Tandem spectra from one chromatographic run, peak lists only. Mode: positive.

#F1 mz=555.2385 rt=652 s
161.131 265
197.077 165
198.127 148
239.072 182
243.106 214
245.079 272
256.105 258
259.102 260
266.151 207
284.164 202
313.143 530
325.143 221
327.159 416
328.161 248
335.132 413
353.210 190
375.252 999
376.260 211
381.208 391
381.281 250
390.232 396
407.168 153
431.121 160
433.295 180
552.283 457
552.378 173
553.294 367
553.381 618

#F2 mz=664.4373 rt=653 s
119.084 30
168.078 30
169.122 34
181.086 27
226.126 40
229.084 48
243.176 34
244.177 34
265.103 32
266.157 29
295.141 32
298.072 28
308.162 50
329.176 30
333.194 48
349.143 45
349.198 75
369.175 28
377.268 71
378.272 32
403.185 176
405.222 30
407.357 34
661.275 38
661.459 221
661.963 69
662.465 194
664.438 999

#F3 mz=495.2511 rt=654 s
335.126 515
336.130 119
337.132 15
353.138 10
495.251 999

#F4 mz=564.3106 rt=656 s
161.133 88
174.056 146
181.090 103
182.090 90
196.114 153
198.090 100
240.148 127
244.098 709
250.124 99
250.160 94
252.171 493
253.174 163
258.087 95
259.101 232
297.114 100
325.146 158
335.136 113
339.153 112
381.207 999
382.210 328
383.216 100
491.312 133
561.388 124
561.439 84
562.294 75
562.325 99
562.386 78
564.310 289

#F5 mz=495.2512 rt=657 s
137.055 19
161.059 30
167.107 27
175.070 21
181.088 20
193.122 19
208.113 21
237.147 23
241.129 20
250.161 21
259.092 30
265.083 43
267.101 52
295.146 20
312.218 31
313.137 26
335.125 587
336.131 83
337.138 22
353.263 22
371.083 30
442.218 23
468.196 30
473.257 20
474.665 21
492.261 27
493.365 20
495.252 999

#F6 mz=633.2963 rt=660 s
181.092 37
196.113 55
232.110 50
233.116 31
234.127 50
236.143 53
242.045 62
248.143 92
250.159 297
251.161 81
267.051 79
280.059 104
283.046 38
284.054 94
308.094 35
310.069 104
310.107 654
311.111 135
338.104 900
339.105 236
340.118 183
341.124 37
390.137 76
503.193 58
587.254 572
588.259 284
589.264 83
633.296 999

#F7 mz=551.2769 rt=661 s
89.059 32
123.077 14
133.101 12
161.136 18
185.130 12
196.112 12
197.112 13
210.117 15
228.078 12
256.070 14
257.079 13
297.112 14
298.353 16
313.140 17
327.162 47
335.123 72
336.128 27
337.141 16
374.237 12
375.250 106
376.252 21
391.247 12
440.243 13
527.996 17
538.023 16
544.886 14
549.369 25
551.277 999

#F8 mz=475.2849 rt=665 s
161.133 46
203.034 104
215.038 63
215.068 48
217.050 61
229.050 58
229.084 47
243.063 41
245.081 36
251.068 50
257.080 385
258.083 87
259.097 202
260.099 66
271.097 120
273.112 39
283.099 37
285.111 37
299.128 42
311.129 47
313.144 999
314.148 205
407.223 35
419.222 96
420.227 37
472.254 92
473.256 54
475.285 677

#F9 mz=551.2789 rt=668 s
121.098 41
191.068 36
209.078 38
235.144 33
250.160 53
251.171 48
253.182 32
257.082 80
271.099 25
297.073 40
297.108 28
298.083 37
298.342 33
313.143 100
331.270 41
335.127 753
336.130 138
346.902 26
375.258 39
391.187 65
395.672 26
433.360 29
495.224 31
511.341 32
548.358 29
549.306 54
549.408 26
551.278 999

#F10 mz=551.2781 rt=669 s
123.120 27
143.083 41
161.131 34
168.082 45
196.114 59
200.049 26
231.067 28
236.148 29
243.069 55
243.102 26
250.159 32
252.176 69
255.031 29
284.287 28
295.112 30
296.296 27
298.353 32
309.128 27
313.162 44
327.117 25
327.162 57
335.127 385
336.140 78
375.244 53
447.251 28
549.305 26
549.372 50
551.279 999

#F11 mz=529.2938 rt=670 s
134.062 76
187.037 60
201.093 42
203.034 74
215.037 94
218.119 119
229.053 40
243.069 40
250.157 83
253.092 43
257.083 198
258.092 47
259.097 66
271.096 113
272.097 38
277.237 38
288.091 48
313.143 999
314.147 229
315.154 90
337.115 47
379.156 74
405.161 48
473.231 279
474.236 155
475.243 40
527.232 44
529.297 370

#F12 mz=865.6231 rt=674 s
89.061 13
97.065 14
183.056 20
226.999 12
233.111 19
250.159 16
258.083 13
313.139 14
337.213 13
391.177 12
423.321 21
427.338 16
475.284 20
476.293 19
497.271 50
498.268 18
530.194 15
582.314 13
611.436 18
845.554 14
861.469 15
861.521 16
861.674 18
862.511 14
862.544 14
863.548 15
863.604 20
865.622 999

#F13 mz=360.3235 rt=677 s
107.084 33
134.060 43
141.110 34
143.063 28
144.090 22
149.136 36
154.090 35
159.116 33
161.134 65
178.966 44
187.073 22
190.222 22
191.043 29
204.172 24
231.208 36
250.116 23
257.078 57
259.173 82
260.092 30
264.131 22
275.074 26
286.009 24
289.123 46
323.976 27
326.692 29
327.195 45
358.369 57
360.324 999

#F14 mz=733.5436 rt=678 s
89.058 9
161.129 8
171.119 7
181.089 7
197.081 7
250.162 20
251.068 6
252.177 16
259.098 8
281.074 9
296.090 7
302.244 6
413.182 7
413.267 10
418.235 9
419.232 10
555.517 6
570.509 7
605.467 6
668.864 6
730.526 10
730.596 9
731.373 15
731.417 13
731.475 8
731.518 14
731.568 8
733.544 999

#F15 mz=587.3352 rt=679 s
123.118 48
196.113 49
206.053 30
213.123 32
252.172 41
259.095 34
271.097 34
284.053 30
285.114 50
297.112 41
298.080 30
311.258 61
313.289 29
319.112 31
323.160 51
327.160 290
335.262 38
340.119 38
349.140 59
360.329 66
367.147 51
368.154 57
403.186 66
428.232 33
584.399 38
585.327 66
585.448 39
587.335 999

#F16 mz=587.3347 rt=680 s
81.030 19
211.118 18
213.128 17
245.118 14
259.095 17
265.087 14
293.115 14
311.265 31
323.164 17
327.159 135
328.164 24
331.225 17
335.268 20
336.262 14
340.114 27
345.246 24
349.142 58
350.147 20
360.326 19
367.151 39
368.162 19
403.190 19
568.488 31
569.505 21
571.468 25
585.367 19
585.446 18
587.334 999

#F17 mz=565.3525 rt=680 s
109.102 36
119.085 33
173.087 31
203.034 50
211.073 52
213.056 29
217.051 42
221.118 27
229.086 119
239.068 116
241.049 60
241.083 44
255.066 44
259.095 105
271.097 169
285.112 191
286.114 40
297.115 106
301.187 62
322.253 35
327.160 999
328.162 200
329.167 62
345.170 177
346.172 29
547.344 281
548.343 175
549.347 49

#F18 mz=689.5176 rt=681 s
109.101 13
133.095 6
144.090 6
159.116 8
161.136 5
175.041 6
187.039 10
229.087 136
230.087 28
243.118 8
245.088 10
253.088 7
309.208 6
313.147 8
333.247 8
349.141 21
349.198 8
365.115 6
403.181 12
451.292 6
561.496 6
645.365 6
686.460 13
686.520 7
687.391 28
687.479 37
687.561 10
689.518 999

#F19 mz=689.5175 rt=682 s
124.048 8
134.059 15
145.990 8
146.104 9
171.047 8
175.037 13
177.128 10
187.071 8
229.086 84
230.090 17
250.162 8
269.083 11
333.200 9
341.209 12
343.223 8
349.137 17
350.067 8
369.092 10
481.362 9
482.369 10
567.299 9
686.379 19
686.471 26
686.513 26
686.590 11
687.331 27
687.491 60
689.516 999

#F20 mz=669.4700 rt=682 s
99.079 36
121.101 45
133.097 31
147.116 34
197.084 28
203.144 30
217.119 51
259.112 31
271.107 31
313.149 38
327.165 32
333.204 65
334.205 34
335.235 28
337.268 46
345.239 95
349.141 88
354.216 32
381.205 191
382.207 28
389.231 81
413.262 56
666.379 55
666.427 34
666.485 30
667.397 46
667.448 82
669.470 999

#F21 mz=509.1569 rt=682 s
81.071 54
83.085 32
133.102 30
134.060 30
153.126 32
157.007 35
162.910 33
195.096 44
205.047 30
251.068 517
251.126 45
252.072 176
255.157 48
261.096 43
265.087 119
267.122 35
281.078 999
282.080 198
283.085 55
283.260 46
299.090 224
313.280 112
327.291 40
343.225 35
401.118 36
493.404 75
507.179 109
507.316 45

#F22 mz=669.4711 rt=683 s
81.031 61
125.059 35
181.081 36
197.078 38
226.111 29
229.085 32
243.172 58
333.207 157
334.203 36
335.127 55
335.233 29
337.278 53
345.239 168
346.238 36
349.144 103
350.158 30
381.201 46
389.075 29
389.234 40
390.235 33
413.259 29
428.313 35
429.300 39
666.374 49
667.380 108
667.442 87
667.581 36
669.469 999

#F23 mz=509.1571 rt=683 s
131.085 42
134.062 30
135.079 42
189.057 35
193.094 41
196.084 29
229.086 35
243.058 33
249.075 30
251.068 533
252.074 131
269.079 115
270.089 34
279.111 41
281.081 999
282.081 106
299.089 197
300.096 31
301.092 29
307.152 41
313.278 69
322.104 36
325.159 29
349.290 29
441.873 29
471.260 28
507.170 151
507.231 44

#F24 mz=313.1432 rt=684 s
111.049 78
123.004 58
133.031 58
153.065 67
184.093 61
187.039 131
200.859 76
203.073 76
213.054 92
215.034 191
217.054 58
221.164 67
227.074 96
228.085 72
229.087 121
237.112 60
243.064 295
246.082 72
251.982 75
255.118 58
257.082 406
258.084 131
269.058 61
269.093 61
271.094 189
280.054 61
311.136 194
313.146 999

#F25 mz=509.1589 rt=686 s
123.041 85
128.151 46
144.078 33
145.095 39
173.102 35
185.005 37
185.116 37
250.111 33
251.071 537
252.076 146
265.100 52
269.078 84
280.861 40
281.080 999
282.083 251
290.060 33
295.238 40
297.087 33
299.092 173
301.091 64
315.123 33
355.056 33
360.236 36
377.252 33
506.375 43
507.171 111
507.307 88
507.436 34

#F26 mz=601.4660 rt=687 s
81.030 23
109.101 44
110.106 27
123.116 25
125.056 83
133.100 44
161.137 31
203.179 27
217.123 29
243.069 23
243.171 75
259.086 33
281.079 37
310.109 25
313.141 111
314.142 31
327.156 26
338.101 30
343.227 34
345.241 253
346.243 57
381.204 62
440.234 24
598.446 91
599.310 29
599.449 83
599.507 124
601.469 999

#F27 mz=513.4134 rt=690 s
161.127 15
174.058 19
217.051 41
227.074 15
229.050 28
229.088 15
234.127 21
235.138 21
250.160 33
251.168 19
256.262 22
257.079 16
259.096 160
260.096 21
262.256 19
269.185 17
281.078 48
282.079 45
293.118 23
295.150 16
299.090 35
306.194 16
324.086 16
354.136 28
510.297 15
511.285 22
511.380 41
513.413 999

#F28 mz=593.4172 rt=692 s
77.005 31
139.081 26
217.097 35
238.163 30
253.176 30
259.100 48
264.273 26
267.126 35
324.098 26
337.233 30
337.287 40
349.142 28
373.237 202
374.235 89
375.249 206
389.228 30
393.262 87
395.256 26
403.189 41
572.443 26
590.391 33
590.468 103
591.263 29
591.288 44
591.406 37
591.472 39
591.549 33
593.419 999

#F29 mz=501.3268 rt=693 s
168.078 24
181.091 44
194.095 31
195.105 23
196.115 26
205.097 24
220.111 84
221.129 23
223.149 26
229.088 62
232.116 24
234.127 234
235.135 239
236.142 20
250.159 999
251.162 273
252.174 144
259.094 23
318.226 41
443.317 24
471.309 47
499.252 33
499.316 24
501.328 25

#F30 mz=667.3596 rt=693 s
133.101 106
158.094 37
217.124 43
243.171 69
252.174 38
254.127 45
271.100 42
300.199 37
333.209 84
335.129 433
336.129 96
345.244 139
346.243 96
403.187 300
404.186 111
449.336 106
605.437 43
621.426 38
623.361 239
624.374 216
625.390 57
633.888 37
647.472 37
664.447 70
665.379 52
665.452 104
665.490 107
667.361 999

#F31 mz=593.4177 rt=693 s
193.105 51
202.169 36
207.077 39
222.882 43
259.097 78
267.180 42
283.267 42
284.166 43
349.142 37
349.272 38
373.231 107
374.242 46
375.244 210
389.187 60
389.234 54
393.195 41
393.266 59
449.188 38
487.247 43
491.294 45
508.217 49
516.463 48
590.421 46
591.247 50
591.316 75
591.411 62
591.470 51
593.418 999

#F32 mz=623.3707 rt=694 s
217.121 17
313.279 17
341.115 18
403.188 812
404.194 195
405.190 26
421.195 27
621.306 39
621.365 18
623.369 999

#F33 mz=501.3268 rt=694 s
119.088 43
122.105 43
125.096 51
134.063 51
155.060 63
177.089 55
201.057 43
220.009 43
229.085 349
230.093 123
234.125 155
235.137 213
237.107 43
241.134 95
243.102 82
250.161 999
251.163 294
259.092 111
297.064 44
407.163 56
411.296 85
414.210 63
416.203 74
424.245 54
443.321 96
471.314 160
499.260 118
499.382 92

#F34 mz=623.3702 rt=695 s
403.188 804
404.191 177
405.198 39
623.369 999

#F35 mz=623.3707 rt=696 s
137.008 24
137.044 23
161.133 23
163.149 30
164.080 22
219.120 23
233.187 30
250.159 28
271.102 23
288.997 32
289.943 26
301.145 22
323.037 22
351.154 30
363.182 29
365.154 28
381.220 23
394.191 28
403.187 921
404.194 241
404.452 26
405.190 35
581.326 22
605.460 27
620.424 24
621.311 55
621.500 29
623.371 999

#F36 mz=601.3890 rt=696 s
81.030 58
119.086 43
143.068 33
197.093 33
203.185 38
225.129 32
242.090 43
243.101 35
243.177 57
269.081 68
270.085 36
278.101 68
283.096 62
297.114 39
297.146 42
311.162 34
313.141 38
325.145 203
339.159 190
345.240 169
353.212 87
381.207 999
382.207 274
383.208 53
440.243 96
441.246 50
599.492 39
601.395 366

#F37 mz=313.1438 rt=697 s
109.066 75
114.096 80
133.099 128
134.060 73
137.027 67
155.080 78
158.105 69
174.063 64
185.059 84
195.094 77
201.089 89
215.034 259
215.068 261
216.072 122
217.035 62
243.064 186
243.100 67
257.078 682
258.093 118
259.093 226
265.215 69
270.953 62
271.094 295
271.137 115
297.109 67
298.130 102
311.149 144
313.146 999

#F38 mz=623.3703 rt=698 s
127.110 128
165.089 144
169.106 147
185.924 125
214.046 128
235.139 134
237.109 131
239.073 131
249.931 170
267.119 215
313.135 138
327.158 246
328.164 128
341.274 131
359.151 134
365.190 147
403.191 701
404.168 138
453.152 141
461.222 138
539.998 234
540.046 150
620.498 224
621.311 333
621.360 352
621.396 154
621.447 166
623.380 999

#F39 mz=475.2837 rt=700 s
81.069 41
105.070 28
165.056 21
189.057 38
204.033 31
215.071 37
229.054 35
229.085 70
240.110 23
243.062 44
245.081 89
251.067 84
257.084 144
269.081 37
271.098 124
274.122 22
313.144 999
314.147 198
315.153 33
322.229 20
337.162 32
359.262 22
455.132 25
473.240 50
473.326 23
475.284 43

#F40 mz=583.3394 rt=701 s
265.084 149
266.088 15
327.161 21
479.224 9
494.238 17
495.249 17
497.232 9
498.230 5
512.252 60
513.262 58
514.261 18
581.243 9
581.326 128
581.421 6
583.339 999

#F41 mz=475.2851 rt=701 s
137.056 23
201.088 21
203.034 64
215.037 79
227.070 33
229.052 70
229.087 85
230.055 27
243.106 25
245.081 34
245.122 22
257.082 235
258.085 90
259.091 43
271.099 111
272.103 28
313.143 999
314.146 210
315.148 38
473.244 32

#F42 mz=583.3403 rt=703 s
229.084 8
259.093 12
265.085 149
266.088 21
282.279 11
283.090 8
300.289 6
313.145 5
323.147 6
327.162 34
341.246 6
512.261 11
513.260 7
570.505 11
580.417 7
581.322 16
581.406 8
583.341 999

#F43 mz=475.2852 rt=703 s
203.035 55
215.030 50
215.072 35
229.048 30
229.084 65
230.055 27
243.107 27
251.068 113
257.083 180
259.096 41
269.081 36
271.096 70
272.101 38
313.145 999
314.147 194
473.255 24
475.290 38

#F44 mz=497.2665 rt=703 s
81.028 61
116.075 69
123.040 150
184.113 61
195.026 69
213.054 87
219.108 63
239.148 71
251.135 81
253.099 104
267.098 201
267.126 66
278.101 71
284.103 68
325.130 73
335.126 999
336.128 154
337.113 64
340.135 76
361.246 94
381.209 66
385.179 63
425.224 63
443.252 79
465.184 63
495.377 66
495.598 76
497.262 271

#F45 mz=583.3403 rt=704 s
95.089 6
109.100 8
121.102 7
123.043 6
229.091 6
239.070 7
252.268 8
259.095 8
264.271 25
265.084 163
265.252 10
266.088 14
282.234 6
282.282 37
300.292 9
323.151 7
327.159 43
340.122 7
341.251 6
345.241 6
355.074 6
420.225 6
513.253 6
552.499 15
570.514 44
581.319 11
581.423 9
583.340 999

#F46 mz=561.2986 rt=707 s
121.025 21
147.080 21
159.116 19
161.102 24
166.049 25
187.146 18
211.091 18
245.085 18
281.083 20
305.180 18
307.154 19
322.253 37
381.209 23
382.209 21
403.187 871
404.191 326
404.454 19
405.201 36
421.207 29
558.295 18
558.389 25
559.383 26
559.433 23
559.512 30
559.611 20
561.299 999

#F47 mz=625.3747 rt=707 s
143.984 11
151.073 7
155.013 7
170.002 9
193.091 7
203.068 8
220.094 7
243.105 9
259.100 9
285.161 7
288.085 7
292.160 7
307.279 8
337.131 7
349.236 9
381.192 7
403.187 37
404.189 13
477.984 9
555.232 7
572.466 8
622.028 30
622.470 11
623.278 9
623.365 78
623.476 9
623.534 23
625.374 999

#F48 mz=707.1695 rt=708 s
111.118 26
149.043 28
167.058 37
168.103 23
207.029 31
223.058 26
225.045 26
245.083 67
251.067 41
259.098 26
271.097 29
276.269 82
277.274 49
285.007 25
287.013 23
313.151 25
351.118 95
356.074 27
361.035 38
368.316 37
371.101 26
373.099 39
377.260 34
530.490 37
705.407 150
705.491 39
705.530 32
707.171 999

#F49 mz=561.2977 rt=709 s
98.068 23
107.087 56
121.099 22
122.028 25
153.052 35
166.055 23
185.058 24
198.128 26
209.137 26
222.114 45
243.109 41
245.095 23
255.100 33
322.256 33
323.166 24
325.146 53
339.158 29
354.209 29
381.209 188
396.248 42
403.191 999
404.189 205
405.203 55
421.202 34
558.411 52
559.420 44
559.528 66
561.301 696

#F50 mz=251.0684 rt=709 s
118.981 105
119.048 124
139.987 143
148.961 85
159.043 97
170.909 124
177.051 74
184.112 120
193.088 178
195.065 383
195.099 89
205.076 135
218.093 97
220.060 50
232.198 128
234.124 85
248.790 159
251.068 999

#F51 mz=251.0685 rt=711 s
157.105 59
196.066 70
196.114 103
220.112 78
229.047 112
234.127 87
246.943 75
251.066 999

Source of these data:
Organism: Citrus sinensis
Mass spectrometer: maXis 4G
Preparation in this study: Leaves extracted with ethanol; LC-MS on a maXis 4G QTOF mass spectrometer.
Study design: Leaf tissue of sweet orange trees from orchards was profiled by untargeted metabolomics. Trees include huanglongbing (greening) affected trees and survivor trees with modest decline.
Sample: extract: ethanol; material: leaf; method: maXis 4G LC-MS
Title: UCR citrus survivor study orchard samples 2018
